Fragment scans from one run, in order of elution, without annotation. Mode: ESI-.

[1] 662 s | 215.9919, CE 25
# Ion m/z | RA
144.0072 | 2
215.9919 | 100

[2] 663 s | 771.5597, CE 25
# Ion m/z | RA
140.0098 | 5
283.2623 | 25
284.2653 | 33
285.2687 | 19
286.2725 | 4
305.2462 | 59
306.2498 | 100
307.2528 | 71
308.2556 | 21
771.5590 | 53

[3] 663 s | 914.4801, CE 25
# Ion m/z | RA
78.9572 | 12
112.9839 | 50
285.9761 | 30
534.2258 | 12
536.2433 | 46
552.2355 | 20
558.2260 | 14
580.2303 | 100
602.2139 | 40
822.4683 | 87

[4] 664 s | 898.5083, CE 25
# Ion m/z | RA
112.9837 | 31
126.9037 | 12
279.9905 | 7
283.2622 | 8
297.9991 | 15
305.2461 | 27
435.2028 | 17
564.2580 | 31
586.2425 | 15
898.5081 | 100

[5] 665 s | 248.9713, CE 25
# Ion m/z | RA
85.9581 | 1
112.9839 | 9
180.9100 | 1
248.9712 | 100

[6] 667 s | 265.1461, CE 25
# Ion m/z | RA
96.9583 | 6
265.1460 | 100

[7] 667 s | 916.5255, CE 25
# Ion m/z | RA
112.9840 | 6
126.9025 | 4
259.2411 | 6
297.2781 | 29
303.2309 | 100
366.7263 | 4
494.3209 | 6
780.5500 | 62
845.5437 | 4
848.5340 | 8

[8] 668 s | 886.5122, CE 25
# Ion m/z | RA
112.9837 | 8
241.0101 | 4
259.2420 | 5
283.2626 | 3
303.2307 | 100
446.2995 | 4
464.3127 | 12
554.2083 | 5
750.5396 | 61
818.5373 | 7

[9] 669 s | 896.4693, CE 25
# Ion m/z | RA
96.9586 | 11
112.9838 | 27
126.9030 | 12
144.8871 | 10
303.2296 | 12
520.2472 | 58
536.2399 | 44
564.2368 | 100
804.4594 | 61
896.4778 | 23

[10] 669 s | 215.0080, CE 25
# Ion m/z | RA
214.9597 | 1
214.9687 | 1
215.0078 | 100
215.0465 | 1
215.0574 | 1

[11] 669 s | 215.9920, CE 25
# Ion m/z | RA
144.0073 | 2
215.9917 | 100

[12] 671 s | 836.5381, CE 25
# Ion m/z | RA
281.2459 | 3
283.2622 | 32
303.2309 | 4
304.2331 | 3
305.2463 | 100
480.3066 | 8
700.5220 | 2
768.5489 | 42
836.5292 | 3

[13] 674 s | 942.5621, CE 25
# Ion m/z | RA
112.9838 | 100
180.9711 | 9
241.0092 | 2

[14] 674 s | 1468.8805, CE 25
# Ion m/z | RA
87.0072 | 31
108.9305 | 10
154.0492 | 13
158.0443 | 20
245.1213 | 11
306.0822 | 100
634.6324 | 10
856.1240 | 12
1229.0111 | 10
1468.8782 | 33

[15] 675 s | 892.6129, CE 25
# Ion m/z | RA
102.9547 | 4
104.9520 | 8
125.9246 | 4
566.5259 | 3
570.4448 | 4
892.6136 | 100

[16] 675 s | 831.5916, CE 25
# Ion m/z | RA
78.9573 | 12
168.0411 | 27
169.0448 | 4
279.2311 | 14
280.2348 | 8
283.2625 | 4
284.2667 | 2
769.6194 | 7
770.6218 | 68
771.6261 | 100

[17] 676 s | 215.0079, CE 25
# Ion m/z | RA
214.9590 | 1
215.0078 | 100
215.0563 | 1
215.1263 | 1

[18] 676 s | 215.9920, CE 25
# Ion m/z | RA
144.0072 | 2
215.9918 | 100

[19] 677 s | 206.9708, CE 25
# Ion m/z | RA
118.9912 | 15
121.0278 | 3
161.0445 | 2
162.9810 | 100
164.8938 | 3
206.9709 | 46

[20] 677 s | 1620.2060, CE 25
# Ion m/z | RA
85.8415 | 3
281.2466 | 100
282.2504 | 3
283.2623 | 31
309.2781 | 3
508.3365 | 5
772.5821 | 77
773.5881 | 6
832.6096 | 3

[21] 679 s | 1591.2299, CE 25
# Ion m/z | RA
82.6221 | 4
168.0411 | 8
281.2462 | 8
283.2614 | 4
301.5355 | 3
743.6030 | 100
744.6101 | 4
745.6223 | 3
770.6263 | 3
772.5882 | 10

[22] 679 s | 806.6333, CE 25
# Ion m/z | RA
82.9567 | 3
168.0413 | 7
255.2310 | 100
281.2487 | 3
282.2506 | 3
283.2622 | 55
508.3334 | 5
744.6040 | 5
745.6100 | 10
746.5868 | 74

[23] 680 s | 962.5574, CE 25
# Ion m/z | RA
97.0892 | 3
118.9644 | 7
146.9594 | 33
174.9543 | 100
250.8892 | 3
451.2291 | 3
916.6532 | 6

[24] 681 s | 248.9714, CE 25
# Ion m/z | RA
103.9559 | 1
217.8525 | 1
248.9713 | 100

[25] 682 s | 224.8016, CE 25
# Ion m/z | RA
126.9032 | 6
224.8015 | 100

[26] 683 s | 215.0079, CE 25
# Ion m/z | RA
215.0079 | 100
215.0563 | 1
215.1271 | 1

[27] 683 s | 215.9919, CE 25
# Ion m/z | RA
144.0071 | 2
215.9913 | 100

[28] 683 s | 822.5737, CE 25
# Ion m/z | RA
168.0413 | 9
192.0706 | 4
259.2407 | 8
281.2465 | 100
283.2618 | 28
303.2307 | 83
311.2931 | 48
332.2654 | 5
536.3676 | 4
772.5824 | 56

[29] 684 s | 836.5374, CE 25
# Ion m/z | RA
281.2471 | 6
282.2509 | 9
283.2617 | 39
284.2639 | 6
304.2365 | 2
305.2461 | 100
480.3078 | 9
768.5492 | 41
775.6030 | 3
776.5907 | 4

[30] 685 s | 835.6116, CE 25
# Ion m/z | RA
281.2472 | 87
282.2502 | 100
283.2574 | 73
284.2658 | 45
285.2679 | 17
303.2301 | 25
304.2342 | 20
767.5392 | 18
774.5870 | 30
775.5940 | 75

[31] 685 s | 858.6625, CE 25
# Ion m/z | RA
168.0413 | 3
279.2311 | 10
281.2470 | 3
283.2622 | 32
307.2621 | 100
309.2768 | 2
311.2932 | 3
508.3370 | 5
798.5979 | 49

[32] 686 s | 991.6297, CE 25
# Ion m/z | RA
112.9838 | 100
150.9140 | 5
180.9706 | 10
450.8673 | 7
484.7408 | 6
795.6308 | 18
954.7233 | 6

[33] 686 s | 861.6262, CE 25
# Ion m/z | RA
168.0407 | 8
283.2615 | 22
284.2657 | 26
285.2684 | 13
307.2621 | 78
308.2657 | 100
309.2684 | 50
310.2720 | 12
800.6001 | 17
801.6161 | 80

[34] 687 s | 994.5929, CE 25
# Ion m/z | RA
112.9838 | 100
122.9280 | 2
160.1490 | 2
180.9710 | 9
307.2622 | 2
817.3118 | 3

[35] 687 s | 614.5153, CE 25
# Ion m/z | RA
78.5963 | 38
85.3211 | 35
133.7596 | 47
144.8954 | 46
146.8850 | 37
186.7474 | 39
301.5187 | 66
301.5542 | 100

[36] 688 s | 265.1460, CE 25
# Ion m/z | RA
96.9584 | 7
265.1459 | 100

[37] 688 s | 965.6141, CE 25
# Ion m/z | RA
112.9838 | 100
180.9712 | 8
468.8936 | 3
605.5518 | 3
713.0472 | 3
769.6158 | 16
898.7733 | 2

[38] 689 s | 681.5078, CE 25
# Ion m/z | RA
129.9856 | 53
255.2319 | 100
279.2295 | 71
281.2502 | 53

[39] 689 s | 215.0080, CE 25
# Ion m/z | RA
215.0079 | 100
215.0467 | 1
215.0574 | 1

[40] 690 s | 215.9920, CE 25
# Ion m/z | RA
144.0072 | 2
215.9918 | 100

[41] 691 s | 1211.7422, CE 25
# Ion m/z | RA
78.9574 | 25
152.9939 | 100
279.2308 | 54
305.2466 | 29
415.2234 | 25
433.2334 | 56
459.2526 | 7
721.4780 | 25
902.7938 | 7
1211.7415 | 29

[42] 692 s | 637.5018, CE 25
# Ion m/z | RA
76.8964 | 38
108.0272 | 42
123.1197 | 44
505.3188 | 76
591.5479 | 100

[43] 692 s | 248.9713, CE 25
# Ion m/z | RA
112.9838 | 54
180.9106 | 5
248.9712 | 100

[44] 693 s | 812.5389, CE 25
# Ion m/z | RA
255.2308 | 35
279.2312 | 4
281.2466 | 45
283.2623 | 29
309.2777 | 100
349.2716 | 14
452.2775 | 6
480.3087 | 3
725.5114 | 4
744.5518 | 66

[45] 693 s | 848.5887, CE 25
# Ion m/z | RA
168.0405 | 6
213.7590 | 2
279.2308 | 100
307.2607 | 7
311.2931 | 35
327.2319 | 2
536.3662 | 7
788.6246 | 3
798.5975 | 52

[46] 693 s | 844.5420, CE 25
# Ion m/z | RA
260.7185 | 5
279.2296 | 13
285.2575 | 20
303.2849 | 5
329.2462 | 100
446.2938 | 6
464.3115 | 25
776.5575 | 53
784.8771 | 5

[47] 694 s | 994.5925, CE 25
# Ion m/z | RA
110.9222 | 2
110.9301 | 3
112.9838 | 100
180.9716 | 8
212.9804 | 2
279.2316 | 5
297.0596 | 2
798.5905 | 3
858.5184 | 3

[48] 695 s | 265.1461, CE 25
# Ion m/z | RA
96.9583 | 6
265.1460 | 100

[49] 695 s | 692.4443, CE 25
# Ion m/z | RA
126.9031 | 100

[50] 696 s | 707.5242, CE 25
# Ion m/z | RA
168.0319 | 44
279.2301 | 100
281.2470 | 60
569.6067 | 41

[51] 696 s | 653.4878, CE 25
# Ion m/z | RA
75.1076 | 32
118.3370 | 38
118.5130 | 32
125.0955 | 36
146.3708 | 41
301.5400 | 100

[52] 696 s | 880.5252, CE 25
# Ion m/z | RA
112.9840 | 7
172.0284 | 3
241.2618 | 3
255.2306 | 9
281.2465 | 100
283.2632 | 39
309.2779 | 33
480.3040 | 8
744.5512 | 98
812.5444 | 15

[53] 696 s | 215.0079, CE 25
# Ion m/z | RA
214.9590 | 1
215.0078 | 100
215.0560 | 1

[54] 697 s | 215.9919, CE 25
# Ion m/z | RA
144.0071 | 2
215.9914 | 100

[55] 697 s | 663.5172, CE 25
# Ion m/z | RA
231.1696 | 100
306.4517 | 98

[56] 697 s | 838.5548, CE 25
# Ion m/z | RA
168.0386 | 3
196.0363 | 4
243.8029 | 2
281.2466 | 52
309.2778 | 100
337.3067 | 5
460.2788 | 3
478.2892 | 5
506.3234 | 3
770.5657 | 58

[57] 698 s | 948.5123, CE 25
# Ion m/z | RA
112.9838 | 39
281.2113 | 4
281.2468 | 100
283.2619 | 33
309.2755 | 5
391.8250 | 5
480.3079 | 6
744.5502 | 87
812.5420 | 20
830.0199 | 4

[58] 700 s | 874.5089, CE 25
# Ion m/z | RA
126.9029 | 8
279.9897 | 5
281.2470 | 25
283.2624 | 14
297.9991 | 13
411.2047 | 16
562.2429 | 15
564.2634 | 29
605.0344 | 6
874.5066 | 100

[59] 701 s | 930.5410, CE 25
# Ion m/z | RA
112.9833 | 7
196.0343 | 2
259.2407 | 3
303.2308 | 100
311.2937 | 36
508.3399 | 10
638.7269 | 2
794.5656 | 77
862.5470 | 9
862.7226 | 2

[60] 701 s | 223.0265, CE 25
# Ion m/z | RA
179.1063 | 1
223.0263 | 100

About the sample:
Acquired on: Thermo Q Exactive Plus Orbitrap
Sample: run type: pooled QC; method: negative mode, reversed phase C18; chromatography: Reversed phase; ACQUITY UPLC CSH C18 (100 x 2.1mm,1.7um); material: Liver
Study: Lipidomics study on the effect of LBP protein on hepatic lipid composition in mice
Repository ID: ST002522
